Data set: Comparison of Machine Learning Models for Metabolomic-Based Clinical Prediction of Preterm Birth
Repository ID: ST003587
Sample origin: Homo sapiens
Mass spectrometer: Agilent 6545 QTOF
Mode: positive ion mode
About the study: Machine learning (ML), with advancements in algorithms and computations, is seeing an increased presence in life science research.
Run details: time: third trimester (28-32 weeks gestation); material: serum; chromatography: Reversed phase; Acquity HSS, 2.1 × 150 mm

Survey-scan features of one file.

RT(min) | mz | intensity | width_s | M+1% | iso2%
7.08 | 535.343 | 1.2e3 | 9 | 26 | -
7.08 | 119.085 | 9.0e2 | 4 | - | -
7.08 | 277.104 | 7.4e2 | 5 | - | -
7.08 | 236.161 | 4.2e3 | 8 | - | -
7.08 | 221.114 | 3.7e3 | 5 | 13 | -
7.08 | 421.182 | 2.0e3 | 4 | 21 | -
7.08 | 223.130 | 2.0e3 | 5 | - | -
7.08 | 133.065 | 1.1e3 | 4 | - | -
7.08 | 107.967 | 7.3e2 | 47 | - | -
7.09 | 579.369 | 1.7e3 | 10 | - | -
7.09 | 189.022 | 1.2e3 | 4 | - | -
7.09 | 230.048 | 1.1e3 | 4 | - | -
7.09 | 269.172 | 8.3e2 | 7 | - | -
7.09 | 235.027 | 7.3e2 | 4 | - | -
7.09 | 291.119 | 4.3e3 | 4 | 12 | -
7.11 | 274.237 | 4.6e3 | 3 | 17 | -
7.11 | 623.395 | 1.9e3 | 10 | - | -
7.12 | 315.177 | 3.7e3 | 4 | 18 | -
7.12 | 667.422 | 2.0e3 | 10 | 30 | -
7.12 | 354.190 | 1.1e3 | 8 | - | -
7.12 | 284.236 | 8.2e2 | 3 | - | -
7.13 | 367.217 | 1.6e3 | 8 | 29 | -
7.13 | 332.652 | 7.9e2 | 4 | - | -
7.13 | 171.138 | 7.7e2 | 3 | - | -
7.13 | 153.127 | 8.9e2 | 3 | - | -
7.13 | 490.296 | 6.9e2 | 5 | - | -
7.14 | 327.176 | 1.6e3 | 4 | - | -
7.14 | 407.202 | 8.7e2 | 12 | - | -
7.15 | 341.192 | 2.5e3 | 6 | 22 | -
7.15 | 433.258 | 1.9e3 | 9 | - | -
7.16 | 389.231 | 2.1e3 | 6 | - | -
7.16 | 711.448 | 1.4e3 | 9 | - | -
7.16 | 755.474 | 8.2e2 | 10 | - | -
7.16 | 367.171 | 2.9e3 | 4 | 20 | -
7.16 | 411.244 | 2.0e3 | 9 | 49 | -
7.17 | 209.115 | 2.2e3 | 4 | - | -
7.17 | 205.120 | 1.1e3 | 3 | - | -
7.17 | 292.188 | 9.9e2 | 3 | - | -
7.17 | 145.065 | 9.8e2 | 4 | - | -
7.17 | 433.759 | 8.4e2 | 8 | 33 | -
7.17 | 365.155 | 6.8e2 | 9 | - | -
7.17 | 537.301 | 1.1e3 | 3 | 33 | -
7.17 | 398.108 | 7.2e2 | 7 | - | -
7.18 | 284.960 | 1.9e3 | 3 | - | -
7.18 | 286.957 | 1.9e3 | 3 | - | -
7.18 | 295.069 | 1.4e3 | 5 | - | -
7.18 | 799.500 | 7.4e2 | 7 | - | -
7.18 | 221.153 | 1.4e3 | 4 | - | -
7.18 | 238.104 | 7.0e2 | 3 | - | -
7.18 | 404.125 | 6.6e2 | 7 | - | -
7.19 | 227.059 | 4.9e3 | 4 | 10 | -
7.19 | 171.102 | 3.0e3 | 4 | - | -
7.19 | 329.102 | 2.2e3 | 4 | 15 | 41
7.19 | 328.095 | 2.2e3 | 4 | - | -
7.19 | 320.182 | 2.1e3 | 4 | - | -
7.19 | 609.290 | 1.7e3 | 3 | 33 | -
7.19 | 603.279 | 1.7e3 | 2 | 27 | 45
7.19 | 292.211 | 1.3e3 | 4 | - | -
7.19 | 185.569 | 1.2e3 | 4 | - | -
7.19 | 569.246 | 9.9e2 | 3 | - | -
7.19 | 107.086 | 8.7e2 | 4 | - | -
7.19 | 678.302 | 6.9e2 | 3 | - | -
7.19 | 359.136 | 3.7e3 | 4 | 16 | -
7.19 | 382.143 | 3.7e3 | 4 | 14 | -
7.19 | 239.163 | 3.3e3 | 4 | 16 | -
7.19 | 125.096 | 2.2e3 | 3 | - | -
7.19 | 615.307 | 2.2e3 | 3 | 24 | -
7.19 | 602.273 | 2.0e3 | 2 | - | -
7.19 | 889.484 | 1.4e3 | 2 | 42 | -
7.19 | 376.126 | 1.2e3 | 5 | - | -
7.19 | 369.122 | 1.1e3 | 4 | 39 | -
7.19 | 295.156 | 1.0e3 | 3 | - | -
7.19 | 169.594 | 8.8e2 | 4 | - | -
7.19 | 575.278 | 8.7e2 | 2 | - | -
7.20 | 158.153 | 2.2e3 | 4 | - | -
7.20 | 381.118 | 7.4e2 | 4 | - | -
7.21 | 301.197 | 3.8e3 | 4 | 12 | -
7.21 | 373.218 | 2.6e3 | 6 | 19 | -
7.22 | 648.333 | 4.1e3 | 4 | 32 | 7
7.22 | 455.270 | 1.8e3 | 9 | 50 | -
7.22 | 321.166 | 1.7e3 | 10 | - | -
7.22 | 477.284 | 1.4e3 | 8 | 56 | -
7.22 | 499.296 | 1.3e3 | 10 | 45 | -
7.22 | 332.652 | 1.2e3 | 3 | - | -
7.22 | 535.285 | 9.3e2 | 5 | - | -
7.22 | 414.298 | 7.6e2 | 5 | - | -
7.22 | 345.203 | 7.1e2 | 6 | - | -
7.23 | 421.181 | 2.6e3 | 4 | 21 | -
7.23 | 353.192 | 1.3e3 | 6 | - | -
7.23 | 252.635 | 1.3e3 | 3 | - | -
7.23 | 324.213 | 1.2e3 | 4 | - | -
7.23 | 389.731 | 7.4e2 | 9 | - | -
7.23 | 466.314 | 4.8e3 | 3 | 21 | -
7.23 | 430.293 | 1.1e3 | 4 | 31 | -
7.23 | 412.283 | 1.0e3 | 3 | 30 | -
7.23 | 285.167 | 8.4e2 | 7 | - | -
7.23 | 543.322 | 6.8e2 | 9 | - | -
7.24 | 448.303 | 7.4e2 | 4 | - | -
7.24 | 488.297 | 4.2e3 | 4 | 27 | -
7.24 | 391.208 | 1.8e3 | 6 | 23 | -
7.25 | 313.160 | 1.6e3 | 3 | - | -
7.25 | 339.176 | 3.8e3 | 5 | - | -
7.25 | 441.207 | 1.0e3 | 6 | - | -
7.25 | 521.316 | 9.6e2 | 15 | - | -
7.25 | 369.223 | 7.1e2 | 4 | - | -
7.25 | 546.246 | 6.9e2 | 3 | 46 | -
7.26 | 309.166 | 4.7e3 | 4 | 14 | -
7.26 | 531.282 | 1.6e3 | 3 | 25 | -
7.26 | 109.101 | 1.1e3 | 5 | - | -
7.26 | 246.118 | 8.7e2 | 3 | - | -
7.26 | 361.710 | 8.4e2 | 3 | 59 | -
7.27 | 521.262 | 1.8e3 | 3 | 26 | -
7.27 | 375.220 | 1.6e3 | 3 | 45 | -
7.27 | 230.143 | 9.4e2 | 3 | - | -
7.27 | 248.117 | 7.9e2 | 3 | - | -
7.27 | 190.001 | 6.8e2 | 4 | - | -
7.27 | 241.141 | 4.7e3 | 4 | 13 | -
7.27 | 131.001 | 4.1e3 | 5 | - | -
7.27 | 320.101 | 3.9e3 | 4 | - | -
7.27 | 127.112 | 3.5e3 | 5 | 10 | -
7.27 | 313.096 | 1.6e3 | 5 | - | -
7.27 | 188.000 | 1.6e3 | 4 | - | -
7.27 | 150.071 | 1.4e3 | 4 | 19 | -
7.27 | 490.220 | 1.2e3 | 3 | 37 | -
7.27 | 411.197 | 1.0e3 | 4 | - | -
7.27 | 538.251 | 9.2e2 | 3 | - | -
7.27 | 195.138 | 7.7e2 | 11 | - | -
7.28 | 255.114 | 2.1e3 | 3 | - | -
7.28 | 172.028 | 2.1e3 | 5 | - | -
7.28 | 170.083 | 1.7e3 | 4 | - | -
7.28 | 327.141 | 1.4e3 | 5 | - | -
7.28 | 277.140 | 2.9e3 | 12 | 23 | -
7.28 | 345.223 | 2.4e3 | 10 | - | -
7.28 | 57.069 | 1.2e3 | 5 | - | -
7.28 | 175.080 | 7.0e2 | 6 | - | -
7.29 | 283.151 | 1.9e3 | 5 | 23 | -
7.29 | 397.181 | 8.0e2 | 5 | - | -
7.29 | 208.169 | 6.7e2 | 4 | - | -
7.30 | 386.252 | 5.7e3 | 3 | 17 | -
7.30 | 499.249 | 3.3e3 | 4 | 24 | -
7.31 | 267.155 | 1.1e3 | 13 | - | -
7.31 | 157.083 | 7.1e2 | 9 | - | -
7.32 | 389.249 | 3.5e3 | 9 | - | -
7.32 | 295.069 | 2.6e3 | 3 | 13 | -
7.32 | 409.218 | 1.0e3 | 10 | - | -
7.32 | 410.288 | 1.8e3 | 3 | 22 | -
7.32 | 271.273 | 7.0e2 | 5 | - | -
7.33 | 247.129 | 3.1e3 | 5 | 14 | -
7.33 | 433.274 | 2.4e3 | 11 | 23 | -
7.33 | 477.300 | 1.5e3 | 10 | - | -
7.33 | 123.081 | 1.3e3 | 7 | - | -
7.33 | 205.120 | 9.1e2 | 4 | - | -
7.33 | 219.098 | 9.1e2 | 7 | - | -
7.35 | 193.120 | 1.9e3 | 5 | 17 | -
7.35 | 329.194 | 1.9e3 | 4 | 24 | -
7.35 | 255.156 | 9.7e2 | 5 | - | -
7.36 | 163.075 | 3.5e3 | 4 | 16 | -
7.36 | 319.148 | 3.2e3 | 3 | 15 | -
7.36 | 275.123 | 1.9e3 | 4 | 17 | -
7.36 | 337.197 | 1.3e3 | 6 | 25 | -
7.36 | 105.033 | 9.7e2 | 4 | - | -
7.36 | 354.226 | 7.1e2 | 5 | - | -
7.37 | 239.127 | 3.5e3 | 4 | - | -
7.37 | 249.109 | 2.5e3 | 6 | 15 | 28
7.37 | 159.554 | 1.6e3 | 3 | - | -
7.37 | 231.097 | 1.0e3 | 4 | - | -
7.37 | 419.164 | 7.2e2 | 3 | - | -
7.37 | 204.588 | 6.7e2 | 4 | - | -
7.37 | 323.079 | 2.3e3 | 3 | 13 | -
7.37 | 355.210 | 1.8e3 | 3 | 20 | -
7.37 | 390.249 | 1.6e3 | 5 | 24 | -
7.37 | 206.088 | 1.2e3 | 3 | - | -
7.37 | 259.128 | 1.2e3 | 4 | - | -
7.37 | 191.105 | 7.7e2 | 9 | - | -
7.37 | 271.089 | 7.3e2 | 3 | - | -
7.38 | 158.962 | 3.8e3 | 13 | - | -
7.38 | 311.182 | 2.8e3 | 5 | 16 | -
7.38 | 84.960 | 2.0e3 | 4 | - | -
7.38 | 243.055 | 2.0e3 | 3 | - | -
7.38 | 226.052 | 1.6e3 | 3 | - | -
7.38 | 237.040 | 1.3e3 | 2 | - | -
7.38 | 175.071 | 1.1e3 | 2 | - | -
7.38 | 373.014 | 9.6e2 | 2 | - | -
7.38 | 269.078 | 8.8e2 | 4 | - | -
7.38 | 245.050 | 7.8e2 | 3 | - | -
7.38 | 125.986 | 4.4e3 | 4 | - | -
7.38 | 210.080 | 4.0e3 | 3 | 8 | -
7.38 | 169.053 | 3.9e3 | 3 | - | -
7.38 | 216.097 | 2.8e3 | 3 | 13 | -
7.38 | 90.976 | 2.8e3 | 3 | - | -
7.38 | 288.921 | 2.7e3 | 3 | - | -
7.38 | 271.050 | 2.3e3 | 4 | 14 | -
7.38 | 220.934 | 2.2e3 | 3 | - | -
7.38 | 305.027 | 2.1e3 | 2 | - | -
7.38 | 215.059 | 1.7e3 | 3 | - | -
7.38 | 391.207 | 1.6e3 | 5 | - | -
7.38 | 243.941 | 1.6e3 | 3 | - | -
7.38 | 214.916 | 1.6e3 | 2 | - | -
7.38 | 340.178 | 1.4e3 | 3 | - | -
7.38 | 69.994 | 1.4e3 | 8 | - | -
7.38 | 299.010 | 1.3e3 | 2 | - | -
7.38 | 299.151 | 1.3e3 | 3 | - | -
7.38 | 463.190 | 1.2e3 | 3 | 25 | -
7.38 | 256.085 | 1.2e3 | 3 | - | -
7.38 | 177.007 | 8.9e2 | 3 | - | -
7.38 | 153.554 | 8.3e2 | 4 | - | -
7.38 | 267.078 | 7.8e2 | 4 | - | -
7.38 | 152.947 | 7.8e2 | 3 | - | -
7.38 | 366.997 | 7.3e2 | 2 | - | -
7.38 | 282.904 | 6.7e2 | 2 | - | -
7.39 | 90.507 | 2.6e3 | 49 | - | -
7.39 | 199.180 | 1.5e3 | 3 | - | -
7.39 | 221.162 | 1.4e3 | 4 | 24 | -
7.39 | 296.255 | 1.1e3 | 5 | - | -
7.39 | 91.504 | 9.2e2 | 13 | - | -
7.39 | 245.113 | 6.7e2 | 5 | - | -
7.40 | 233.112 | 4.7e3 | 3 | 12 | -
7.40 | 158.153 | 2.5e3 | 3 | - | -
7.40 | 273.107 | 9.1e2 | 5 | - | -
7.40 | 400.170 | 7.2e2 | 3 | - | -
7.40 | 332.182 | 5.3e3 | 3 | 14 | -
7.40 | 402.169 | 2.5e3 | 2 | 31 | -
7.40 | 387.204 | 2.4e3 | 2 | 20 | -
7.40 | 397.182 | 1.0e3 | 7 | 30 | -
7.40 | 455.191 | 6.8e2 | 3 | - | -
7.41 | 309.128 | 5.4e3 | 6 | 11 | -
7.41 | 150.072 | 3.1e3 | 9 | - | -
7.41 | 170.083 | 2.3e3 | 10 | - | -
7.41 | 371.097 | 3.6e3 | 6 | 14 | -
7.41 | 605.355 | 1.6e3 | 3 | 27 | -
7.41 | 307.099 | 1.2e3 | 5 | - | -
7.41 | 393.224 | 9.7e2 | 4 | - | -
7.41 | 315.162 | 8.5e2 | 3 | - | -
7.41 | 278.172 | 6.8e2 | 4 | - | -
7.41 | 299.146 | 6.7e2 | 7 | - | -
7.42 | 230.247 | 9.8e2 | 5 | - | -
7.42 | 364.117 | 8.8e2 | 7 | - | -
7.43 | 325.093 | 1.6e3 | 6 | - | -
7.43 | 373.663 | 1.1e3 | 6 | - | -
7.43 | 376.183 | 7.4e2 | 4 | - | -
7.43 | 245.620 | 7.0e2 | 4 | - | -
7.43 | 248.618 | 6.9e2 | 4 | - | -
7.43 | 475.256 | 1.6e3 | 5 | 26 | -
7.43 | 357.192 | 1.3e3 | 4 | 46 | -
7.43 | 366.181 | 1.2e3 | 5 | 31 | -
7.43 | 279.165 | 1.1e3 | 1 | - | -
7.43 | 374.165 | 9.3e2 | 5 | - | -
7.43 | 240.630 | 8.4e2 | 5 | - | -
7.44 | 459.291 | 5.8e3 | 4 | 21 | -
7.44 | 275.116 | 5.3e3 | 4 | - | -
7.44 | 339.219 | 5.3e3 | 4 | 46 | -
7.44 | 481.273 | 4.6e3 | 4 | 22 | -
7.44 | 247.119 | 4.5e3 | 5 | 33 | -
7.44 | 405.078 | 1.6e3 | 6 | - | -
7.44 | 365.124 | 1.6e3 | 5 | 23 | 51
7.44 | 512.202 | 1.5e3 | 5 | 31 | -
7.44 | 482.739 | 1.3e3 | 5 | - | -
7.44 | 488.225 | 1.2e3 | 4 | 31 | -
7.44 | 606.238 | 8.9e2 | 5 | - | -
7.44 | 623.228 | 8.1e2 | 4 | - | -
7.44 | 349.204 | 4.8e3 | 4 | 30 | -
7.44 | 230.143 | 3.2e3 | 5 | 32 | -
7.44 | 107.967 | 3.1e3 | 5 | - | -
7.44 | 188.000 | 2.8e3 | 6 | - | -
7.44 | 388.087 | 2.6e3 | 5 | - | -
7.44 | 355.194 | 2.5e3 | 4 | 44 | -
7.44 | 248.117 | 2.4e3 | 5 | - | -
7.44 | 190.001 | 2.0e3 | 6 | - | -
7.44 | 356.194 | 1.8e3 | 4 | 43 | -
7.44 | 183.069 | 1.6e3 | 5 | - | -
7.44 | 109.101 | 1.5e3 | 8 | - | -
7.44 | 257.106 | 1.4e3 | 5 | - | -
7.44 | 456.283 | 1.3e3 | 4 | 50 | -
7.44 | 223.049 | 1.1e3 | 4 | - | -
7.44 | 140.068 | 1.0e3 | 6 | - | -
7.44 | 352.199 | 9.0e2 | 4 | 37 | -
7.44 | 145.122 | 8.5e2 | 4 | - | -
7.44 | 456.074 | 8.4e2 | 5 | - | -
7.44 | 401.218 | 7.3e2 | 6 | - | -
7.44 | 574.172 | 7.3e2 | 5 | - | -
7.44 | 260.930 | 7.0e2 | 5 | - | -
7.45 | 127.112 | 5.6e3 | 8 | - | -
7.45 | 240.129 | 2.9e3 | 5 | - | -
7.45 | 350.218 | 1.4e3 | 3 | 39 | -
7.45 | 511.232 | 1.1e3 | 4 | - | -
7.45 | 191.996 | 7.7e2 | 6 | - | -
7.45 | 369.187 | 1.4e3 | 9 | - | -
7.45 | 319.082 | 1.4e3 | 7 | - | -
7.45 | 425.177 | 8.6e2 | 3 | - | -
7.45 | 483.242 | 8.3e2 | 5 | - | -
7.45 | 321.083 | 7.3e2 | 6 | - | -
7.45 | 589.248 | 6.7e2 | 5 | - | -
7.46 | 276.156 | 4.8e3 | 3 | - | -
7.46 | 57.069 | 1.9e3 | 9 | - | -
7.46 | 523.267 | 1.7e3 | 5 | - | -
7.46 | 379.171 | 8.8e2 | 5 | - | -
7.46 | 129.057 | 7.3e2 | 9 | - | -
7.47 | 409.182 | 1.3e3 | 6 | 26 | -
7.48 | 185.154 | 1.3e3 | 5 | - | -
7.48 | 252.128 | 1.3e3 | 8 | - | -
7.48 | 304.151 | 8.8e2 | 8 | - | -
7.48 | 387.232 | 7.1e2 | 9 | - | -
7.48 | 245.114 | 3.4e3 | 4 | - | -
7.48 | 349.157 | 2.4e3 | 7 | - | -
7.48 | 172.028 | 2.0e3 | 9 | - | -
7.48 | 290.268 | 1.7e3 | 4 | 24 | -
7.48 | 369.223 | 1.6e3 | 4 | 19 | -
7.48 | 392.728 | 1.4e3 | 4 | - | -
7.48 | 355.171 | 1.2e3 | 7 | - | -
7.48 | 313.096 | 1.0e3 | 9 | - | -
7.48 | 385.182 | 9.8e2 | 5 | - | -
7.48 | 280.188 | 6.8e2 | 4 | - | -
7.48 | 292.189 | 6.8e2 | 5 | - | -
7.49 | 131.001 | 5.6e3 | 9 | - | -
7.49 | 313.197 | 3.3e3 | 5 | 18 | -
7.49 | 289.140 | 2.0e3 | 4 | 20 | -
7.49 | 310.200 | 1.3e3 | 4 | - | -
7.49 | 305.134 | 1.2e3 | 8 | - | -
7.49 | 112.990 | 7.4e2 | 9 | - | -
7.49 | 155.106 | 7.1e2 | 4 | - | -
7.50 | 281.135 | 2.7e3 | 5 | 17 | -
7.50 | 255.156 | 8.1e2 | 6 | - | -
7.50 | 353.156 | 7.6e2 | 4 | - | -
7.50 | 318.075 | 1.6e3 | 9 | - | -
7.50 | 303.155 | 1.3e3 | 5 | - | -
7.50 | 211.169 | 8.0e2 | 3 | - | -
7.51 | 259.128 | 2.2e3 | 3 | 14 | -
7.51 | 235.130 | 1.8e3 | 12 | - | -
7.51 | 361.197 | 1.2e3 | 13 | - | -
7.51 | 365.155 | 1.1e3 | 4 | - | -
7.51 | 365.192 | 9.2e2 | 13 | - | -
7.51 | 236.134 | 8.4e2 | 4 | - | -
7.51 | 359.203 | 7.6e2 | 8 | - | -
7.52 | 293.171 | 3.4e3 | 8 | 16 | -
7.52 | 403.229 | 6.9e2 | 8 | 36 | -
7.53 | 277.140 | 4.9e3 | 5 | 15 | -
7.53 | 311.146 | 1.8e3 | 5 | 18 | -
7.53 | 163.112 | 1.4e3 | 5 | - | -
7.53 | 295.187 | 3.0e3 | 4 | 16 | -
7.53 | 217.120 | 2.8e3 | 4 | - | -
7.53 | 243.158 | 7.6e2 | 3 | - | -
7.53 | 205.120 | 7.1e2 | 5 | - | -
7.54 | 211.131 | 1.9e3 | 4 | - | -
7.54 | 288.289 | 1.5e3 | 5 | - | -
7.54 | 325.125 | 1.0e3 | 4 | - | -
7.54 | 179.104 | 7.0e2 | 3 | - | -
7.55 | 233.106 | 2.1e3 | 4 | 14 | -
7.55 | 315.177 | 9.2e2 | 9 | - | -
7.55 | 262.143 | 8.8e2 | 4 | - | -
7.55 | 462.278 | 2.1e3 | 10 | 19 | -
7.55 | 288.252 | 1.3e3 | 4 | - | -
7.55 | 139.111 | 8.5e2 | 5 | - | -
7.55 | 396.741 | 6.6e2 | 9 | - | -
7.56 | 295.150 | 2.1e3 | 8 | 17 | -
7.56 | 206.151 | 1.7e3 | 3 | - | -
7.56 | 309.144 | 1.6e3 | 5 | 20 | -
7.56 | 506.305 | 1.6e3 | 9 | 49 | -
7.56 | 374.226 | 9.5e2 | 9 | 43 | -
7.56 | 367.209 | 9.4e2 | 9 | 31 | -
7.56 | 572.344 | 8.3e2 | 11 | - | -
7.57 | 440.265 | 2.0e3 | 9 | 45 | -
7.57 | 272.258 | 8.1e2 | 3 | - | -
7.57 | 419.241 | 7.6e2 | 4 | - | -
7.57 | 102.091 | 7.0e2 | 4 | - | -
7.57 | 447.254 | 6.6e2 | 16 | - | -
7.58 | 418.252 | 2.0e3 | 9 | 43 | -
7.58 | 528.317 | 1.3e3 | 9 | 60 | -
7.58 | 550.331 | 1.1e3 | 9 | - | -
7.58 | 484.291 | 1.9e3 | 10 | - | -
7.58 | 393.187 | 1.4e3 | 6 | - | -
7.58 | 637.411 | 1.0e3 | 9 | - | -
7.58 | 462.780 | 9.5e2 | 9 | - | -
7.58 | 469.239 | 8.8e2 | 3 | - | -
7.58 | 725.463 | 8.0e2 | 11 | 47 | -
7.58 | 594.357 | 6.7e2 | 10 | - | -
7.59 | 681.437 | 9.7e2 | 10 | - | -
7.59 | 219.135 | 8.1e2 | 13 | - | -
7.59 | 259.093 | 3.8e3 | 3 | 16 | -
7.59 | 329.157 | 8.8e2 | 5 | - | -
7.60 | 396.239 | 1.5e3 | 10 | - | -
7.60 | 449.249 | 1.2e3 | 5 | 26 | -
7.60 | 484.793 | 9.8e2 | 9 | - | -
7.60 | 302.213 | 7.9e2 | 3 | - | -
7.61 | 239.124 | 2.0e3 | 5 | - | -
7.61 | 405.250 | 9.5e2 | 3 | - | -
7.61 | 199.132 | 7.1e2 | 3 | - | -
7.62 | 275.124 | 1.2e3 | 9 | - | -
7.62 | 238.141 | 7.4e2 | 7 | - | -
7.62 | 89.507 | 2.1e3 | 55 | - | -
7.62 | 289.176 | 1.2e3 | 4 | - | -
7.62 | 239.161 | 7.3e2 | 5 | - | -
7.62 | 148.562 | 6.8e2 | 5 | - | -
7.63 | 185.153 | 9.1e2 | 5 | - | -
7.64 | 369.225 | 9.7e2 | 9 | - | -
7.64 | 397.181 | 8.6e2 | 10 | - | -
7.65 | 335.182 | 3.3e3 | 4 | 20 | -
7.66 | 409.218 | 3.9e3 | 4 | - | -
7.66 | 304.283 | 2.2e3 | 4 | 15 | -
7.66 | 505.333 | 2.1e3 | 7 | 23 | -
7.66 | 172.169 | 1.0e3 | 4 | - | -
